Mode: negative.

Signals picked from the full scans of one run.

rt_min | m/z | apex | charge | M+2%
8.11 | 418.777 | 2.3e1 | - | -
8.11 | 246.926 | 2.2e1 | - | -
8.11 | 260.811 | 2.2e1 | - | -
8.11 | 250.854 | 1.3e1 | - | -
8.11 | 473.656 | 8.7e0 | - | -
8.11 | 678.576 | 8.1e0 | - | -
8.13 | 143.891 | 3.2e1 | - | -
8.13 | 496.706 | 1.7e1 | - | -
8.13 | 367.702 | 1.5e1 | - | -
8.15 | 358.717 | 2.1e1 | - | -
8.15 | 184.883 | 1.9e1 | - | -
8.15 | 174.853 | 1.5e1 | - | -
8.16 | 308.770 | 3.9e1 | - | -
8.16 | 174.889 | 2.1e1 | - | -
8.16 | 319.744 | 1.8e1 | - | -
8.16 | 178.847 | 1.5e1 | - | -
8.16 | 177.857 | 1.3e1 | - | -
8.16 | 243.803 | 1.2e1 | - | -
8.18 | 202.885 | 4.0e1 | - | -
8.18 | 301.778 | 2.7e1 | - | -
8.18 | 296.783 | 2.0e1 | - | -
8.18 | 176.846 | 1.8e1 | - | -
8.18 | 180.936 | 1.3e1 | - | -
8.20 | 530.681 | 1.6e1 | - | -
8.20 | 361.706 | 1.6e1 | - | -
8.20 | 234.864 | 1.3e1 | - | -
8.21 | 303.771 | 2.9e1 | - | -
8.21 | 444.680 | 2.3e1 | - | -
8.21 | 102.961 | 1.6e1 | - | -
8.21 | 104.927 | 1.2e1 | - | -
8.21 | 241.857 | 1.2e1 | - | -
8.21 | 591.561 | 1.2e1 | - | -
8.21 | 565.650 | 8.3e0 | - | -
8.23 | 166.886 | 1.9e1 | - | -
8.26 | 115.917 | 2.8e1 | - | -
8.26 | 404.731 | 1.2e1 | - | -
8.28 | 360.720 | 3.0e1 | - | -
8.28 | 342.847 | 2.4e1 | - | -
8.28 | 296.787 | 2.3e1 | - | -
8.28 | 204.879 | 1.6e1 | - | -
